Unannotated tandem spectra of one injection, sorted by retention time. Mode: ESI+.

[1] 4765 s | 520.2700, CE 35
strong (>30%): 502.291 501.575 184.069
medium (5-30%): 335.379 415.228 185.012 261.281
weak (<5%): 243.290 348.262 364.417

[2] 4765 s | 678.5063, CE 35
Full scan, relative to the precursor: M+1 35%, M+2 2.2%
strong (>30%): 450.442 422.316 660.192 478.429 468.376 655.096 440.286
medium (5-30%): 379.356 515.510 459.452 534.049 556.412 285.052 421.306 495.402 375.267 504.294 642.738 611.583 650.356

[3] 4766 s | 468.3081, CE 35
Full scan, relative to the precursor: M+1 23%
strong (>30%): 450.353
medium (5-30%): 184.016

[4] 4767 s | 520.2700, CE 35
strong (>30%): 502.300 335.343
medium (5-30%): 184.019 415.339 185.089
weak (<5%): 261.242 243.200 280.219

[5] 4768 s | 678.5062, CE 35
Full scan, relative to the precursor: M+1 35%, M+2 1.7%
strong (>30%): 422.199 468.263 593.497 493.507 391.238 659.605 363.970 660.248 642.784 618.487 495.730
medium (5-30%): 478.886 365.314 516.388

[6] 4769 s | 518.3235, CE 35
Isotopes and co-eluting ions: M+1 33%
strong (>30%): 500.387 184.080

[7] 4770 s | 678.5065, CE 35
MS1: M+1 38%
strong (>30%): 660.478 520.850 659.643 422.275 450.275
medium (5-30%): 555.343 588.305 516.393 495.427 625.432 521.538

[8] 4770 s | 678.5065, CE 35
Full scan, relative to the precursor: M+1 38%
strong (>30%): 478.566 468.318 635.474 619.584 539.630 451.474 661.437 660.626
medium (5-30%): 538.493 423.150 421.991 625.478 465.193 530.011

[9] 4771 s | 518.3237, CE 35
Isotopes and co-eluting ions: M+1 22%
strong (>30%): 500.471 183.983

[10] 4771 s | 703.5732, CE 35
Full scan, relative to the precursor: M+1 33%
strong (>30%): 685.504
medium (5-30%): 686.553
weak (<5%): 365.385 422.313

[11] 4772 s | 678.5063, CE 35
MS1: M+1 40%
strong (>30%): 496.563 478.434 450.540 422.372
medium (5-30%): 468.211 660.703 662.286 563.320 601.495 643.427 468.860 617.707 630.942 597.709 516.666 533.658 412.730 532.585 517.283 661.421 366.135 495.659 479.503 457.874 654.572
weak (<5%): 497.450 652.748 286.095 633.433

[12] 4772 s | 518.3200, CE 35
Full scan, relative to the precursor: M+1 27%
strong (>30%): 184.020 500.410
weak (<5%): 328.380 287.073

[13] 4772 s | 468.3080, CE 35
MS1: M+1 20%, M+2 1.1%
strong (>30%): 451.365
medium (5-30%): 450.379 184.033 185.030

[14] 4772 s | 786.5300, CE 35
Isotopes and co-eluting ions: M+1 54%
strong (>30%): 601.499
medium (5-30%): 768.470
weak (<5%): 602.247 688.482

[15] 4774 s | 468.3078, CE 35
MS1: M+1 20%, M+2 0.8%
strong (>30%): 450.387 451.399
medium (5-30%): 184.010
weak (<5%): 185.124

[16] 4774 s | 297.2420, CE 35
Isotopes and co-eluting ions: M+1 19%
strong (>30%): 279.263
medium (5-30%): 261.260

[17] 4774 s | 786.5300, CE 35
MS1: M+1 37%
strong (>30%): 601.579
medium (5-30%): 770.722
weak (<5%): 768.486 447.956

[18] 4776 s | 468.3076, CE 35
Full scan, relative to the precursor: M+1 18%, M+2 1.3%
strong (>30%): 451.413 450.424
medium (5-30%): 184.013
weak (<5%): 185.041

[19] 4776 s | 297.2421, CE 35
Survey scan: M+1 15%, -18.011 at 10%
strong (>30%): 279.284
weak (<5%): 261.267

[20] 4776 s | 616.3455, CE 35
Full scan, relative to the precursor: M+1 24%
strong (>30%): 598.263 532.300 580.220 599.269
medium (5-30%): 533.414 581.332 562.281 514.392 563.253
weak (<5%): 515.453

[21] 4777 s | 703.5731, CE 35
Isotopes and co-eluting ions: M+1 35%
strong (>30%): 685.478
medium (5-30%): 626.228
weak (<5%): 340.323 577.625 540.411 642.411 539.228

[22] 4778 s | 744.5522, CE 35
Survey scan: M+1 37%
strong (>30%): 603.607
weak (<5%): 726.864 727.474 464.360

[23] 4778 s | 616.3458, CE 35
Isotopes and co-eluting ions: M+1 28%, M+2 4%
strong (>30%): 598.266 532.327 599.273 533.309 580.244
medium (5-30%): 581.340 562.270 563.309 514.380
weak (<5%): 515.419

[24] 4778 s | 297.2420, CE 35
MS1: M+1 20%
strong (>30%): 279.186
medium (5-30%): 261.318

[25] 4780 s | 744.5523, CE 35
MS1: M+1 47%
strong (>30%): 603.636
weak (<5%): 726.870

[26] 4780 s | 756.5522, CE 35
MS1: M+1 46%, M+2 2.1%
strong (>30%): 738.412 496.357 737.512 262.093 478.363 614.580 685.490 605.376 455.190 615.790 725.953 500.501 628.092
medium (5-30%): 450.355 494.344 565.202 458.344

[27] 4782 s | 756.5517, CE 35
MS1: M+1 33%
strong (>30%): 738.892 472.283 668.301 520.177 710.543 614.522 613.468 340.315 262.153 442.169 679.325 615.385 697.888
medium (5-30%): 500.089 604.311 637.690 738.259 718.660 653.342 400.184 496.300 322.373

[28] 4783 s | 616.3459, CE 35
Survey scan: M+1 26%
strong (>30%): 598.322 532.340 580.200
medium (5-30%): 562.351 514.351
weak (<5%): 454.212

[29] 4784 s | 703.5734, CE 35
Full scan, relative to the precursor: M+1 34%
strong (>30%): 687.549
medium (5-30%): 449.289 685.831 628.496 669.999 686.839 674.862 447.191 661.706 503.150 521.532 667.309 533.485 279.085
weak (<5%): 657.671 445.499 443.774 646.536 673.978

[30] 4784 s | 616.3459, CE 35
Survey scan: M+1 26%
strong (>30%): 598.222 532.323 580.228
medium (5-30%): 599.251 533.410 562.248 581.370 514.388
weak (<5%): 563.315 515.365

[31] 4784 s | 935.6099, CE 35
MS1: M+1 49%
strong (>30%): 468.419 450.408
medium (5-30%): 571.331
weak (<5%): 876.664 482.466 391.377

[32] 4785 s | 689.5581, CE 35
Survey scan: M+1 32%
strong (>30%): 671.508
medium (5-30%): 612.459
weak (<5%): 376.068

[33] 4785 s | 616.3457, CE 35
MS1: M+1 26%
strong (>30%): 598.257 532.282 580.219
medium (5-30%): 562.261 514.474

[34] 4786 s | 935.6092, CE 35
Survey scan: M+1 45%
strong (>30%): 468.329 450.453
medium (5-30%): 571.358
weak (<5%): 482.489

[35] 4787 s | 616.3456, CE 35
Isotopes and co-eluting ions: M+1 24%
strong (>30%): 598.227 532.341 580.193
medium (5-30%): 562.261 514.381

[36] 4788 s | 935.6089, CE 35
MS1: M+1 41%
strong (>30%): 468.400 450.373
medium (5-30%): 571.238
weak (<5%): 482.420

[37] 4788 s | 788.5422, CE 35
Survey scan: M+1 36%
strong (>30%): 604.566
medium (5-30%): 603.576

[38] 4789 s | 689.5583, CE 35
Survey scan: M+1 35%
strong (>30%): 671.527
medium (5-30%): 612.246 519.071
weak (<5%): 506.574 635.465 599.204 341.395 612.855

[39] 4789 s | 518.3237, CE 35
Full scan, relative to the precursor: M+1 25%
strong (>30%): 500.390 501.469
medium (5-30%): 184.046
weak (<5%): 185.115

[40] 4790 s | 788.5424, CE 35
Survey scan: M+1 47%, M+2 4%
strong (>30%): 604.562 603.499
weak (<5%): 670.687 771.930 691.573

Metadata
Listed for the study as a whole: food metagenome, blank sample
Acquired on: LTQ-FT (Thermo Fisher Scientific)
This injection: organism: food metagenome; food: Bread
Data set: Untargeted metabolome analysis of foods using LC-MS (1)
